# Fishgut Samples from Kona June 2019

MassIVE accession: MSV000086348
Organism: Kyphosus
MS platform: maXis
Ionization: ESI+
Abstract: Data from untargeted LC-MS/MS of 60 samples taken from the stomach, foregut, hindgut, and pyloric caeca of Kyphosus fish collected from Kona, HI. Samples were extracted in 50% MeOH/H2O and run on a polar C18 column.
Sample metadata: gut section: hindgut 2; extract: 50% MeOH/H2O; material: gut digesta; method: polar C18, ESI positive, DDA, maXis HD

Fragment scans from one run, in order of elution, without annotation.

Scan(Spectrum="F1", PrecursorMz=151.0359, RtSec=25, ions={
    82.015: 26,
    86.993: 94,
    87.994: 12,
    88.990: 18,
    96.988: 20,
    100.025: 18,
    105.004: 99,
    106.005: 13,
    110.009: 44,
    118.036: 14,
    123.013: 16,
    128.020: 100,
    129.020: 14,
    146.031: 29
})

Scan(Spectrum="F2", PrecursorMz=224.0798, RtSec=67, ions={
    110.035: 9,
    135.031: 24,
    153.041: 19,
    161.046: 24,
    178.072: 100,
    179.057: 11,
    179.075: 12,
    224.078: 5
})

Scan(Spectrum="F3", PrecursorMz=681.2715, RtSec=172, ions={
    116.072: 5,
    138.053: 3,
    145.050: 5,
    204.087: 3,
    213.124: 100,
    214.125: 15,
    215.129: 4,
    242.105: 6,
    339.157: 3,
    357.167: 28,
    358.167: 4,
    622.029: 5
})

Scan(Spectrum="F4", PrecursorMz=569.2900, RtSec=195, ions={
    86.098: 7,
    164.108: 10,
    186.114: 6,
    196.134: 31,
    210.114: 6,
    230.139: 8,
    245.186: 18,
    277.192: 6,
    323.198: 100,
    324.201: 21,
    353.209: 22,
    371.218: 27,
    389.229: 14,
    533.274: 10
})

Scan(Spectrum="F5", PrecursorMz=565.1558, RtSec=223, ions={
    295.061: 35,
    325.073: 34,
    337.073: 32,
    349.073: 37,
    361.070: 28,
    379.081: 64,
    391.082: 74,
    409.092: 100,
    427.102: 50,
    433.096: 34,
    481.111: 41,
    499.122: 27,
    511.122: 34,
    529.131: 27
})

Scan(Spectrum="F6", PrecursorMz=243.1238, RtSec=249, ions={
    91.056: 4,
    119.089: 3,
    123.080: 25,
    124.085: 5,
    135.081: 100,
    136.084: 13,
    137.095: 6,
    149.095: 5,
    160.991: 4,
    165.091: 19,
    166.094: 6,
    181.086: 31,
    183.099: 4,
    207.101: 4
})

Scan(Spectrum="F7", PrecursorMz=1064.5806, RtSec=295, ions={
    86.097: 3,
    1064.579: 100
})

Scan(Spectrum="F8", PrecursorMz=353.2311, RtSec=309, ions={
    159.118: 4,
    351.182: 5,
    351.213: 8,
    353.230: 100
})

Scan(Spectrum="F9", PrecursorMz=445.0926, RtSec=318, ions={
    173.059: 21,
    185.062: 3,
    199.042: 3,
    201.054: 9,
    231.030: 24,
    232.034: 5,
    259.024: 16,
    260.032: 19,
    261.033: 5,
    327.101: 4,
    337.089: 4,
    355.096: 9,
    383.094: 3,
    445.093: 100
})

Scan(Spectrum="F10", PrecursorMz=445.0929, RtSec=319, ions={
    157.066: 5,
    173.061: 11,
    201.055: 8,
    203.037: 5,
    231.028: 20,
    232.034: 6,
    245.045: 4,
    259.023: 14,
    260.030: 33,
    287.113: 4,
    337.088: 4,
    355.097: 6,
    383.094: 6,
    445.094: 100
})

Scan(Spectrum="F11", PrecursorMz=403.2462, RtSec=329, ions={
    385.232: 16,
    386.241: 10,
    403.245: 100
})

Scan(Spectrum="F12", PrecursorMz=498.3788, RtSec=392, ions={
    145.997: 5,
    195.004: 7,
    236.150: 28,
    257.228: 5,
    311.258: 6,
    337.273: 19,
    401.340: 16,
    402.339: 6,
    439.217: 5,
    457.232: 31,
    458.233: 8,
    496.365: 8,
    498.378: 100
})

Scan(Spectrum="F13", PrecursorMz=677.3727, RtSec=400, ions={
    397.210: 2,
    515.318: 8,
    677.370: 100
})

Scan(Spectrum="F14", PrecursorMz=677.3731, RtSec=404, ions={
    501.224: 10,
    502.226: 6,
    515.308: 6,
    675.344: 5,
    677.372: 100
})

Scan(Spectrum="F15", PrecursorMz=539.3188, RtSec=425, ions={
    198.978: 2,
    282.281: 2,
    439.320: 14,
    440.320: 5,
    539.318: 100
})

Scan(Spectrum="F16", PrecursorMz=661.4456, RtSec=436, ions={
    229.044: 4,
    337.274: 5,
    601.260: 5,
    661.443: 100
})

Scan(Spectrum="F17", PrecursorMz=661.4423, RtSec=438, ions={
    337.272: 13,
    601.266: 11,
    659.431: 4,
    661.446: 100
})

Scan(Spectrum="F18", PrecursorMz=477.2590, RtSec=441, ions={
    128.954: 2,
    176.992: 14,
    195.004: 8,
    251.031: 11,
    308.295: 100,
    309.300: 13,
    477.257: 9
})

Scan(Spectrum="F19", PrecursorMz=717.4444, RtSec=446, ions={
    541.334: 5,
    601.259: 46,
    602.262: 7,
    717.442: 100
})

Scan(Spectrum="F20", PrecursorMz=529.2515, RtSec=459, ions={
    98.986: 2,
    124.938: 3,
    155.011: 4,
    198.975: 74,
    216.987: 8,
    251.029: 3,
    267.272: 3,
    341.308: 18,
    342.308: 11,
    437.205: 100,
    438.207: 18,
    439.210: 4,
    455.211: 4,
    529.250: 41
})

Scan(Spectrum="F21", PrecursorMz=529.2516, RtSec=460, ions={
    124.938: 3,
    155.009: 3,
    173.022: 3,
    198.975: 74,
    199.978: 2,
    216.987: 5,
    341.306: 27,
    342.309: 9,
    354.299: 3,
    437.206: 100,
    438.208: 25,
    439.211: 3,
    455.210: 4,
    529.252: 40
})

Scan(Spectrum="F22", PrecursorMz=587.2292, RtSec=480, ions={
    482.212: 7,
    483.218: 7,
    484.223: 10,
    485.227: 6,
    511.207: 9,
    513.229: 5,
    527.211: 13,
    543.230: 8,
    544.240: 8,
    558.031: 7,
    587.227: 100
})

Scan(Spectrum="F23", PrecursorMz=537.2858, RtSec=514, ions={
    281.291: 3,
    282.281: 19,
    283.284: 4,
    299.306: 3,
    437.272: 11,
    438.262: 3,
    449.246: 3,
    508.255: 7,
    509.290: 39,
    510.293: 11,
    522.257: 4,
    535.266: 12,
    537.285: 100
})

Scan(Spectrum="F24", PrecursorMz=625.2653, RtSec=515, ions={
    393.970: 3,
    415.974: 2,
    455.987: 3,
    475.993: 3,
    477.989: 5,
    540.005: 12,
    541.006: 2,
    558.017: 4,
    622.029: 100,
    623.031: 26
})

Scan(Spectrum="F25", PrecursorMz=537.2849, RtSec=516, ions={
    281.297: 5,
    282.281: 23,
    283.283: 5,
    299.306: 4,
    422.246: 7,
    437.271: 12,
    438.273: 6,
    449.238: 3,
    494.274: 3,
    509.291: 35,
    510.292: 11,
    522.268: 7,
    535.277: 7,
    537.285: 100
})

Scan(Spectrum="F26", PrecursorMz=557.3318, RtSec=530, ions={
    123.114: 5,
    142.939: 14,
    184.887: 5,
    198.972: 3,
    301.213: 100,
    302.213: 17,
    341.306: 6,
    342.308: 4,
    420.389: 5,
    437.291: 5,
    486.433: 17,
    487.439: 5,
    555.310: 5,
    555.390: 3
})

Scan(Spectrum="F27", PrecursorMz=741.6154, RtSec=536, ions={
    116.071: 5,
    327.231: 4,
    380.318: 37,
    381.322: 11,
    439.389: 10,
    511.342: 3,
    741.612: 100
})

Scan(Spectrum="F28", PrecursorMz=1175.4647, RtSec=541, ions={
    587.230: 100,
    588.232: 42,
    589.244: 90,
    590.248: 33,
    591.254: 6
})

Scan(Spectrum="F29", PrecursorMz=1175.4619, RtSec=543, ions={
    587.229: 100,
    588.233: 41,
    589.243: 75,
    590.248: 23,
    591.257: 8,
    592.259: 3
})

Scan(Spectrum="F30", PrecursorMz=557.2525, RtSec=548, ions={
    90.976: 8,
    158.970: 6,
    184.888: 6,
    298.274: 17,
    355.082: 5,
    486.435: 13,
    513.261: 6,
    517.293: 9,
    539.248: 7,
    557.250: 100
})

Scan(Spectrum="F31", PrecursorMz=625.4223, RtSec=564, ions={
    331.955: 2,
    393.970: 4,
    413.980: 2,
    415.972: 2,
    475.994: 2,
    477.990: 5,
    540.007: 12,
    541.008: 2,
    558.017: 4,
    622.029: 100,
    623.032: 25,
    625.422: 10
})

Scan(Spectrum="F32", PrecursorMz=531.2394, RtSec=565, ions={
    184.892: 2,
    444.233: 2,
    445.238: 4,
    457.242: 2,
    458.246: 10,
    459.254: 7,
    460.260: 8,
    461.261: 3,
    488.243: 2,
    503.240: 3,
    505.258: 2,
    507.276: 2,
    529.222: 7,
    531.239: 100
})

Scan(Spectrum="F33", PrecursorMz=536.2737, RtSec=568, ions={
    184.887: 7,
    282.279: 5,
    445.238: 6,
    460.260: 26,
    461.264: 14,
    462.276: 5,
    505.258: 5,
    507.279: 7,
    509.296: 5,
    518.229: 12,
    519.237: 6,
    533.253: 100,
    534.257: 67,
    536.276: 46
})

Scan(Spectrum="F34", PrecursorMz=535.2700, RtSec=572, ions={
    184.892: 7,
    282.286: 3,
    346.790: 4,
    435.251: 4,
    459.247: 7,
    460.262: 13,
    461.262: 8,
    506.234: 3,
    507.284: 3,
    518.235: 7,
    532.241: 36,
    533.255: 88,
    533.335: 4,
    535.270: 100
})

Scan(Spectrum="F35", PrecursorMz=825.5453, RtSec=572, ions={
    680.506: 7,
    825.543: 100
})

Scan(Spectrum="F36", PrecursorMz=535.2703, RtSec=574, ions={
    184.889: 10,
    282.280: 7,
    445.243: 4,
    447.216: 3,
    460.255: 6,
    461.269: 4,
    476.253: 4,
    507.276: 6,
    509.293: 3,
    518.232: 8,
    532.243: 27,
    533.255: 43,
    533.324: 3,
    535.270: 100
})

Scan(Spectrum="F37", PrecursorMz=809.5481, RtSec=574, ions={
    184.072: 5,
    216.928: 3,
    242.844: 3,
    284.815: 4,
    618.503: 4,
    619.499: 2,
    664.515: 5,
    665.510: 2,
    809.552: 100
})

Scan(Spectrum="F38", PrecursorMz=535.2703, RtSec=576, ions={
    282.277: 5,
    365.108: 3,
    435.262: 4,
    447.221: 3,
    461.254: 4,
    507.275: 6,
    532.241: 10,
    533.255: 28,
    535.270: 100
})

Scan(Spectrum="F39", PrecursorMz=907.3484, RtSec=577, ions={
    515.194: 1,
    599.429: 1,
    907.349: 100
})

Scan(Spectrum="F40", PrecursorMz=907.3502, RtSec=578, ions={
    515.202: 1,
    599.432: 1,
    600.430: 1,
    886.369: 1,
    907.349: 100
})

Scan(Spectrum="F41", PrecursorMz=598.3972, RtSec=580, ions={
    158.967: 6,
    184.888: 7,
    200.955: 6,
    598.399: 100
})

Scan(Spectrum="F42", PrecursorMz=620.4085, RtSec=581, ions={
    309.955: 5,
    331.955: 11,
    351.958: 6,
    353.956: 6,
    393.973: 19,
    413.977: 9,
    415.974: 11,
    455.988: 19,
    475.993: 22,
    477.990: 36,
    540.006: 100,
    541.009: 14,
    558.018: 38,
    620.413: 6
})

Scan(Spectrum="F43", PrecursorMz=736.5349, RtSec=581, ions={
    184.075: 5,
    342.771: 2,
    482.307: 2,
    599.431: 3,
    736.534: 100
})

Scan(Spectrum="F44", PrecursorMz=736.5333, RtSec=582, ions={
    158.967: 2,
    184.073: 9,
    184.890: 5,
    226.950: 3,
    554.513: 3,
    599.425: 3,
    736.533: 100
})

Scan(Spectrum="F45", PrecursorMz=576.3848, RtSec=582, ions={
    184.891: 9,
    216.924: 7,
    346.788: 10,
    535.274: 5,
    576.384: 100
})

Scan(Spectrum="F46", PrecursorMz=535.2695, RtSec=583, ions={
    184.888: 9,
    282.281: 17,
    365.101: 5,
    461.247: 5,
    507.276: 7,
    532.239: 10,
    532.365: 24,
    532.859: 15,
    533.248: 12,
    533.360: 10,
    535.271: 100
})

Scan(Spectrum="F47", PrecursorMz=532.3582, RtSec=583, ions={
    80.949: 17,
    158.963: 10,
    184.887: 13,
    200.954: 11,
    457.234: 15,
    460.257: 9,
    463.293: 10,
    507.273: 12,
    529.224: 49,
    529.420: 10,
    530.228: 33,
    532.359: 100
})

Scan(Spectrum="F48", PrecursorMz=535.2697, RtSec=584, ions={
    80.948: 4,
    184.891: 3,
    282.281: 7,
    346.788: 3,
    365.110: 6,
    461.275: 3,
    476.254: 4,
    495.301: 8,
    532.242: 6,
    532.359: 38,
    532.859: 19,
    533.250: 12,
    533.366: 13,
    535.271: 100
})

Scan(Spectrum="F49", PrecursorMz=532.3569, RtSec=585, ions={
    80.949: 41,
    184.891: 66,
    200.951: 35,
    242.847: 19,
    456.229: 48,
    463.287: 20,
    529.226: 100,
    530.226: 79
})

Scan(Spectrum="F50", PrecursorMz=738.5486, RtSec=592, ions={
    184.074: 1,
    208.888: 1,
    216.923: 1,
    226.956: 1,
    342.771: 1,
    401.301: 1,
    405.273: 1,
    484.332: 2,
    735.545: 2,
    736.539: 2,
    736.614: 2,
    738.548: 100
})

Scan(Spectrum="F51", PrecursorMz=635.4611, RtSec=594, ions={
    128.031: 4,
    158.963: 2,
    184.888: 3,
    284.814: 2,
    401.298: 2,
    407.252: 7,
    421.266: 7,
    530.420: 3,
    548.430: 15,
    549.434: 5,
    573.461: 3,
    617.451: 4,
    633.503: 3,
    635.460: 100
})

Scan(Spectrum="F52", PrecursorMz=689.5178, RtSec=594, ions={
    216.924: 13,
    226.951: 5,
    427.314: 7,
    687.421: 10,
    689.519: 100
})

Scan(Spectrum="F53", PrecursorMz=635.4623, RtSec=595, ions={
    80.949: 3,
    158.966: 3,
    184.890: 4,
    226.951: 5,
    407.250: 5,
    408.261: 3,
    421.267: 6,
    548.433: 12,
    549.453: 3,
    573.456: 4,
    617.449: 5,
    633.151: 7,
    635.461: 100
})

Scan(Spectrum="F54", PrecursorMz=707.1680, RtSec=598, ions={
    184.890: 6,
    200.950: 3,
    216.923: 3,
    359.030: 3,
    705.380: 5,
    707.167: 100
})

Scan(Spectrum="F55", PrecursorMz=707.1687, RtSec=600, ions={
    184.884: 2,
    200.951: 1,
    216.922: 2,
    226.956: 2,
    242.847: 1,
    284.814: 1,
    285.010: 1,
    301.064: 2,
    355.067: 2,
    356.070: 1,
    357.067: 2,
    359.029: 1,
    705.506: 2,
    707.170: 100
})

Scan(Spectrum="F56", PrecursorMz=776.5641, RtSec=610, ions={
    158.965: 3,
    184.889: 3,
    216.923: 3,
    776.565: 100
})

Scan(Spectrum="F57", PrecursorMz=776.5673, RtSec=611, ions={
    90.978: 4,
    184.889: 7,
    216.920: 6,
    226.949: 3,
    348.289: 3,
    776.564: 100
})

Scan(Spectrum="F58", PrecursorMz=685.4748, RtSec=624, ions={
    216.923: 4,
    226.951: 4,
    287.197: 9,
    342.769: 4,
    359.272: 6,
    395.223: 4,
    413.241: 22,
    414.244: 5,
    443.250: 9,
    540.436: 14,
    655.462: 83,
    656.466: 29,
    657.469: 8,
    685.473: 100
})

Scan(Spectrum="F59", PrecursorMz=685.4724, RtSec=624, ions={
    120.002: 5,
    158.965: 6,
    216.922: 9,
    226.951: 8,
    287.197: 6,
    381.252: 4,
    413.244: 25,
    414.246: 6,
    443.248: 7,
    540.441: 8,
    655.460: 80,
    656.467: 23,
    657.476: 8,
    685.473: 100
})

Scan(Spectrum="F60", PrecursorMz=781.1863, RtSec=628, ions={
    216.921: 7,
    218.924: 3,
    223.065: 5,
    226.952: 6,
    355.070: 5,
    356.066: 5,
    357.071: 5,
    358.074: 3,
    359.031: 5,
    372.104: 3,
    373.098: 3,
    778.579: 4,
    779.514: 3,
    781.189: 100
})

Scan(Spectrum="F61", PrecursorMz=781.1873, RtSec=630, ions={
    158.963: 5,
    216.923: 14,
    223.063: 3,
    226.952: 11,
    342.772: 3,
    356.072: 5,
    357.067: 7,
    359.028: 3,
    373.099: 3,
    584.430: 5,
    778.576: 8,
    779.522: 3,
    779.596: 4,
    781.187: 100
})

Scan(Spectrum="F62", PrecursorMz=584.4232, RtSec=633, ions={
    80.950: 2,
    123.042: 3,
    158.966: 2,
    226.954: 3,
    242.848: 2,
    252.881: 2,
    342.202: 36,
    342.263: 2,
    343.207: 5,
    356.220: 21,
    357.224: 3,
    511.211: 2,
    581.276: 3,
    584.427: 100
})

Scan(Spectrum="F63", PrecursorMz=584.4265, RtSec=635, ions={
    80.947: 3,
    82.945: 3,
    106.051: 5,
    158.963: 3,
    208.889: 2,
    216.923: 2,
    226.952: 2,
    342.201: 13,
    342.262: 4,
    343.208: 3,
    356.217: 54,
    357.222: 11,
    581.273: 2,
    584.426: 100
})

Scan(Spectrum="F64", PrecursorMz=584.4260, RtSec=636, ions={
    106.050: 2,
    144.005: 2,
    273.178: 2,
    342.202: 4,
    356.217: 73,
    357.222: 13,
    358.227: 2,
    584.426: 100
})

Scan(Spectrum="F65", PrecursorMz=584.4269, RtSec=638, ions={
    273.182: 3,
    342.202: 7,
    343.206: 2,
    356.217: 67,
    357.221: 14,
    358.224: 2,
    584.425: 100
})

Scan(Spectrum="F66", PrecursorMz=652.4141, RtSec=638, ions={
    158.963: 6,
    216.923: 11,
    218.918: 4,
    226.952: 14,
    342.206: 5,
    356.221: 22,
    357.219: 4,
    584.425: 100,
    584.511: 5,
    585.429: 36,
    586.432: 5,
    649.434: 4,
    650.405: 4
})

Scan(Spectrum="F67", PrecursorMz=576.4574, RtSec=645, ions={
    164.922: 2,
    184.888: 3,
    206.895: 3,
    216.921: 7,
    218.919: 3,
    334.237: 9,
    335.234: 3,
    557.498: 2,
    574.484: 2,
    576.459: 100
})

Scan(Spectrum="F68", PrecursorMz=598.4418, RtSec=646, ions={
    90.977: 3,
    120.005: 1,
    158.963: 5,
    200.954: 3,
    216.923: 1,
    226.951: 8,
    287.201: 3,
    356.218: 65,
    357.222: 12,
    358.227: 2,
    370.232: 1,
    598.442: 100
})

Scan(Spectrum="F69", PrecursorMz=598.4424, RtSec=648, ions={
    158.965: 1,
    226.953: 3,
    287.198: 3,
    356.218: 72,
    357.221: 14,
    358.226: 2,
    370.234: 2,
    598.443: 100
})

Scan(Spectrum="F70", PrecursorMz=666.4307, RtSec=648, ions={
    200.953: 3,
    216.924: 3,
    226.951: 8,
    356.218: 21,
    357.223: 4,
    598.442: 100,
    599.446: 35,
    600.450: 6
})

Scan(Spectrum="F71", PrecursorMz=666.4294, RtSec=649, ions={
    158.964: 15,
    206.893: 3,
    208.890: 4,
    216.924: 12,
    226.954: 30,
    311.294: 3,
    356.217: 22,
    357.221: 7,
    362.933: 5,
    598.443: 100,
    599.448: 28,
    600.448: 8,
    663.494: 3,
    664.440: 3
})

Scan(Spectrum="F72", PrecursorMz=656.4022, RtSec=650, ions={
    80.949: 5,
    90.977: 14,
    158.966: 21,
    216.922: 28,
    217.925: 5,
    218.917: 10,
    226.952: 34,
    320.868: 4,
    356.220: 24,
    598.443: 100,
    599.446: 30
})

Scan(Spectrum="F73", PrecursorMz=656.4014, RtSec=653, ions={
    158.965: 9,
    216.921: 21,
    218.923: 6,
    226.951: 26,
    356.217: 24,
    357.223: 3,
    598.443: 100,
    599.445: 38,
    600.442: 4,
    656.399: 5
})

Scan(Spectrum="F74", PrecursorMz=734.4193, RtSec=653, ions={
    90.978: 7,
    158.965: 14,
    200.953: 7,
    216.924: 19,
    218.920: 8,
    226.952: 43,
    356.219: 10,
    362.926: 11,
    598.442: 100,
    599.445: 30,
    600.446: 8,
    673.496: 5,
    691.500: 8
})

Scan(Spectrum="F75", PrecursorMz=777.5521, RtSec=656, ions={
    90.977: 6,
    158.965: 16,
    200.953: 13,
    216.924: 24,
    218.919: 6,
    226.951: 18,
    242.850: 5,
    336.931: 8,
    521.307: 10,
    709.526: 11,
    777.548: 100
})

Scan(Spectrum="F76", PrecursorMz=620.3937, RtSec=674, ions={
    158.966: 9,
    216.924: 16,
    226.953: 16,
    382.197: 26,
    393.971: 9,
    413.975: 7,
    415.975: 10,
    455.983: 9,
    475.990: 19,
    477.989: 20,
    540.006: 50,
    558.018: 21,
    560.503: 8,
    620.390: 100
})

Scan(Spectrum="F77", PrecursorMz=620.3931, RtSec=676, ions={
    158.965: 19,
    216.924: 21,
    226.950: 18,
    382.202: 27,
    383.204: 10,
    393.969: 10,
    413.978: 10,
    455.988: 10,
    475.993: 9,
    477.989: 19,
    540.007: 51,
    558.015: 20,
    560.497: 10,
    620.393: 100
})

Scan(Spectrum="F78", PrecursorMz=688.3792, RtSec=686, ions={
    90.978: 12,
    158.965: 19,
    216.923: 35,
    218.922: 8,
    226.951: 32,
    284.915: 5,
    352.899: 8,
    382.210: 5,
    560.504: 5,
    620.395: 100,
    621.393: 27,
    622.399: 11,
    685.442: 24,
    686.433: 15
})

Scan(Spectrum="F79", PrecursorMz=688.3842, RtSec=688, ions={
    90.977: 13,
    158.964: 15,
    200.953: 6,
    216.924: 28,
    218.919: 9,
    226.952: 41,
    352.899: 10,
    382.202: 7,
    620.393: 100,
    621.396: 33,
    685.436: 37,
    685.527: 5,
    685.570: 7,
    686.442: 14
})

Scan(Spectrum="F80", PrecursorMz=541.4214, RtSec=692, ions={
    142.939: 7,
    158.964: 5,
    197.077: 3,
    200.953: 19,
    216.924: 4,
    226.953: 4,
    235.130: 4,
    269.000: 3,
    287.196: 100,
    288.200: 17,
    299.199: 9,
    301.219: 5,
    302.224: 3,
    541.419: 13
})

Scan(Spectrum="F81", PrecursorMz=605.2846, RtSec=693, ions={
    90.977: 6,
    142.940: 42,
    158.965: 7,
    164.921: 100,
    200.952: 22,
    216.922: 9,
    218.923: 4,
    287.197: 20,
    336.926: 4,
    541.424: 10,
    603.409: 11
})

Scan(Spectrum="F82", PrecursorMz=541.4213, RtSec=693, ions={
    142.941: 9,
    144.934: 8,
    158.965: 8,
    177.086: 6,
    200.953: 18,
    237.110: 6,
    287.197: 100,
    288.201: 8,
    299.195: 11,
    301.210: 10,
    323.155: 5,
    339.147: 5,
    541.424: 16
})

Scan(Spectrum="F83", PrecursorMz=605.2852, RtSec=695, ions={
    142.939: 30,
    158.964: 9,
    164.921: 100,
    200.953: 23,
    216.922: 6,
    287.198: 8,
    299.128: 4,
    585.557: 4,
    603.412: 9
})

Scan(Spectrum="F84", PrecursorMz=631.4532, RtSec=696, ions={
    90.977: 15,
    142.938: 2,
    158.965: 16,
    164.922: 2,
    226.951: 24,
    301.213: 2,
    396.212: 3,
    562.523: 3,
    563.465: 100,
    564.469: 38,
    565.473: 11
})

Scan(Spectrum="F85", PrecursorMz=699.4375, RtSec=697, ions={
    90.977: 12,
    123.044: 4,
    158.964: 29,
    195.100: 3,
    226.951: 60,
    362.928: 10,
    562.521: 4,
    563.465: 100,
    564.470: 26,
    565.480: 7,
    632.385: 3,
    634.408: 18,
    697.447: 4,
    697.551: 4
})

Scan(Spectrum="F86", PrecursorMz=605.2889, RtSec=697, ions={
    142.939: 22,
    164.921: 100,
    166.916: 4,
    200.954: 13,
    216.919: 4,
    226.952: 4,
    287.198: 4,
    602.527: 6,
    603.421: 8
})

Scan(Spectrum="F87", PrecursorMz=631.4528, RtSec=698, ions={
    90.976: 15,
    121.063: 3,
    132.988: 2,
    137.059: 3,
    158.967: 21,
    164.921: 3,
    181.082: 3,
    226.953: 43,
    362.926: 3,
    396.213: 9,
    563.465: 100,
    564.470: 44,
    565.471: 6,
    629.468: 4
})

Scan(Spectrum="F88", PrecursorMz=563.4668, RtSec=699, ions={
    90.977: 24,
    158.965: 100,
    226.952: 97,
    253.111: 5,
    560.519: 11,
    561.401: 5,
    563.466: 10
})

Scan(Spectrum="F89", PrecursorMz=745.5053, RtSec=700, ions={
    83.061: 100,
    84.066: 7,
    142.938: 4,
    158.964: 10,
    164.921: 15,
    200.956: 8,
    216.922: 9,
    226.952: 13,
    232.906: 7,
    336.928: 5,
    620.394: 5,
    674.277: 3,
    685.448: 7,
    686.445: 4
})

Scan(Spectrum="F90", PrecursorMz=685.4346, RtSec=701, ions={
    620.392: 1,
    685.435: 100
})

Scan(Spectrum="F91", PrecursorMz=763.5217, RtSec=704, ions={
    90.978: 12,
    101.071: 27,
    158.963: 30,
    163.072: 6,
    216.924: 25,
    218.921: 16,
    226.953: 100,
    352.897: 13,
    354.896: 6,
    362.932: 8,
    420.884: 13,
    422.882: 8,
    430.914: 5,
    634.404: 10
})
